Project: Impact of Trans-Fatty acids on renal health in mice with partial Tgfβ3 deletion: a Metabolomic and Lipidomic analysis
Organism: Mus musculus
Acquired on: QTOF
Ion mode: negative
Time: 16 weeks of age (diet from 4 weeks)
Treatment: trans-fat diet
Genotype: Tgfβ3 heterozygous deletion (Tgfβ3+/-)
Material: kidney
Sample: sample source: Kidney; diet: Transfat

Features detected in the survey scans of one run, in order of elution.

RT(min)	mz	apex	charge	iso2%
23.19	217.952	1.3e3	-	-
23.19	418.847	9.7e2	-	-
23.22	776.959	1.5e3	-	-
23.22	256.934	1.1e3	-	-
23.22	610.813	9.5e2	-	-
23.24	341.109	1.4e3	-	-
23.25	100.953	3.2e3	-	-
23.25	219.951	1.1e3	-	-
23.25	201.893	9.5e2	-	-
23.27	236.928	1.2e3	-	-
23.27	301.931	1.0e3	-	-
23.29	152.900	1.3e3	-	-
23.29	1398.217	9.6e2	1	-
23.32	310.860	9.7e2	-	-
23.32	950.945	9.5e2	-	-
23.34	730.051	9.5e2	-	-
23.35	336.866	2.0e3	-	-
23.37	188.947	1.9e3	-	-
23.37	724.952	1.4e3	-	-
23.37	84.939	1.0e3	-	-
23.39	371.901	1.2e3	-	-
23.40	458.863	1.0e3	-	-
23.44	398.884	1.1e3	-	-
23.44	229.917	1.0e3	-	-
23.45	121.030	1.6e3	-	-
23.45	418.847	1.0e3	-	-
23.47	804.068	1.0e3	-	-
23.47	618.785	1.0e3	-	-
23.47	340.203	9.7e2	-	-
23.49	110.977	1.8e3	-	-
23.49	330.895	1.2e3	-	-
23.49	166.923	1.2e3	-	-
23.52	190.888	1.0e3	-	-
23.54	806.969	9.9e2	-	-
23.57	116.986	1.3e3	-	-
23.57	878.088	9.5e2	-	-
23.57	556.814	9.5e2	-	-
23.60	539.895	9.5e2	-	-
23.64	588.896	1.0e3	-	-
23.65	181.992	1.0e3	-	-
23.65	196.920	1.0e3	-	-
23.65	188.887	9.6e2	-	-
23.67	269.131	1.2e3	-	-
23.67	308.905	1.0e3	-	-
23.69	336.859	2.0e3	-	-
23.74	188.946	1.8e3	-	-
23.74	276.897	1.1e3	-	-
23.75	97.946	1.1e3	-	-
23.77	489.827	1.1e3	-	-
23.77	666.837	1.1e3	-	-
23.77	257.919	1.1e3	-	-
23.77	952.106	9.5e2	-	-
23.79	458.862	1.0e3	-	-
23.80	336.877	1.4e3	-	-
23.80	184.890	1.0e3	-	-
23.82	236.947	1.1e3	-	-
23.84	576.860	1.1e3	-	-
23.87	666.831	9.7e2	-	-
23.92	324.889	1.8e3	-	-
23.92	439.888	1.1e3	-	-
23.92	411.880	1.1e3	-	-
23.95	306.911	1.3e3	-	-
23.97	354.980	1.0e3	-	-
23.99	792.951	9.9e2	-	-
24.00	116.986	1.5e3	-	-
24.00	248.884	1.1e3	-	-
24.02	110.980	1.9e3	-	-
24.02	956.966	1.1e3	-	-
24.04	514.891	1.2e3	-	-
24.07	303.861	1.2e3	-	-
24.09	556.813	1.1e3	-	-
24.09	460.987	9.6e2	-	-
24.10	276.901	1.0e3	-	-
24.10	367.903	9.7e2	-	-
24.12	365.890	1.2e3	-	-
24.14	97.946	1.2e3	-	-
24.14	233.945	1.1e3	-	-
24.15	219.951	1.2e3	-	-
24.15	148.950	1.0e3	-	-
24.17	795.952	3.1e3	-	-
24.17	582.879	1.0e3	-	-
24.17	439.891	9.6e2	-	-
24.19	178.951	1.4e3	-	-
24.20	117.936	1.2e3	-	-
24.20	262.911	1.0e3	-	-
24.20	185.925	1.0e3	-	-
24.20	297.901	9.7e2	-	-
24.22	57.961	1.2e3	-	-
24.24	233.929	1.0e3	-	-
24.24	250.940	9.6e2	-	-
24.24	297.827	9.5e2	-	-
24.27	666.837	1.2e3	-	-
24.32	188.933	1.9e3	-	-
24.32	188.947	1.8e3	-	-
24.32	339.988	1.2e3	-	-
24.35	219.951	1.2e3	-	-
24.35	276.895	1.0e3	-	-
24.35	740.081	9.8e2	-	-
24.35	398.881	9.4e2	-	-
24.37	418.846	1.1e3	-	-
24.37	148.951	9.7e2	-	-
24.39	404.849	9.8e2	-	-
24.40	321.894	1.2e3	-	-
24.40	124.934	1.2e3	-	-
24.42	166.866	1.2e3	-	-
24.42	256.934	9.5e2	-	-
24.44	374.954	1.1e3	-	-
24.44	484.831	9.5e2	-	-
24.45	144.922	1.1e3	-	-
24.45	290.934	1.1e3	-	-
24.47	236.928	1.3e3	-	-
24.49	266.151	1.3e3	-	-
24.49	892.945	9.8e2	-	-
24.50	147.011	1.7e3	-	-
24.50	398.884	1.2e3	-	-
24.50	270.977	9.9e2	-	-
24.52	310.859	1.1e3	-	-
24.54	309.859	9.6e2	-	-
24.55	219.952	1.5e3	-	-
24.57	233.930	1.1e3	-	-
24.57	172.909	1.1e3	-	-
24.57	243.890	9.8e2	-	-
24.59	876.952	1.0e3	-	-
24.60	826.956	1.4e3	-	-
24.60	175.910	1.1e3	-	-
24.60	222.952	1.1e3	-	-
24.62	336.863	2.6e3	-	-
24.64	129.976	1.8e3	-	-
24.64	170.911	1.5e3	-	-
24.65	274.863	1.3e3	-	-
24.67	188.947	1.9e3	-	-
24.69	248.883	1.1e3	-	-
24.69	295.989	9.6e2	-	-
24.72	232.892	1.0e3	-	-
24.74	459.001	9.7e2	-	-
24.75	148.949	1.1e3	-	-
24.77	148.947	1.0e3	-	-
24.77	184.889	1.0e3	-	-
24.80	321.893	1.5e3	-	-
24.80	480.816	9.9e2	-	-
24.80	236.946	9.7e2	-	-
24.82	474.840	1.2e3	-	-
24.82	618.783	1.0e3	-	-
24.83	262.912	1.1e3	-	-
24.83	539.897	1.0e3	-	-
24.85	545.969	1.2e3	-	-
24.87	131.968	1.2e3	-	-
24.87	250.145	1.1e3	-	-
24.87	404.853	1.0e3	-	-
24.87	831.949	1.0e3	-	-
24.88	191.001	1.2e3	-	-
24.88	579.807	9.6e2	-	-
24.90	185.924	1.1e3	-	-
24.90	56.964	1.1e3	-	-
24.90	458.862	1.0e3	-	-
24.90	239.947	1.0e3	-	-
24.90	892.944	9.5e2	-	-
24.90	411.880	9.5e2	-	-
24.92	128.932	1.4e3	-	-
24.92	267.934	1.2e3	-	-
24.93	489.826	1.2e3	-	-
24.93	184.920	1.1e3	-	-
24.93	542.824	1.1e3	-	-
24.93	339.875	1.1e3	-	-
24.93	144.922	9.4e2	-	-
24.95	61.989	1.2e3	-	-
24.95	246.936	1.2e3	-	-
24.97	100.953	3.8e3	-	-
24.97	342.851	1.3e3	-	-
24.97	84.939	9.8e2	-	-
24.98	339.988	1.0e3	-	-
25.00	344.979	1.1e3	-	-
25.00	297.827	9.4e2	-	-
25.02	188.933	2.3e3	-	-
25.02	305.863	1.6e3	-	-
25.03	310.859	1.0e3	-	-
25.03	390.874	9.7e2	-	-
25.05	160.976	1.9e3	-	-
25.05	328.956	1.2e3	-	-
25.07	744.778	9.6e2	-	-
25.08	254.936	1.7e3	-	-
25.08	416.847	9.5e2	-	-
25.13	336.859	2.4e3	-	-
25.15	152.899	1.2e3	-	-
25.15	248.937	1.1e3	-	-
25.15	151.894	9.5e2	-	-
25.18	196.920	1.0e3	-	-
25.20	188.940	1.8e3	-	-
25.22	269.131	1.2e3	-	-
25.23	191.931	2.1e3	-	-
25.23	236.929	1.3e3	-	-
25.23	510.981	1.1e3	-	-
25.27	188.947	1.8e3	-	-
25.27	276.898	1.2e3	-	-
25.27	257.921	1.2e3	-	-
25.27	267.934	1.0e3	-	-
25.27	174.997	9.5e2	-	-
25.28	188.933	2.3e3	-	-
25.28	219.951	1.5e3	-	-
25.28	404.853	1.0e3	-	-
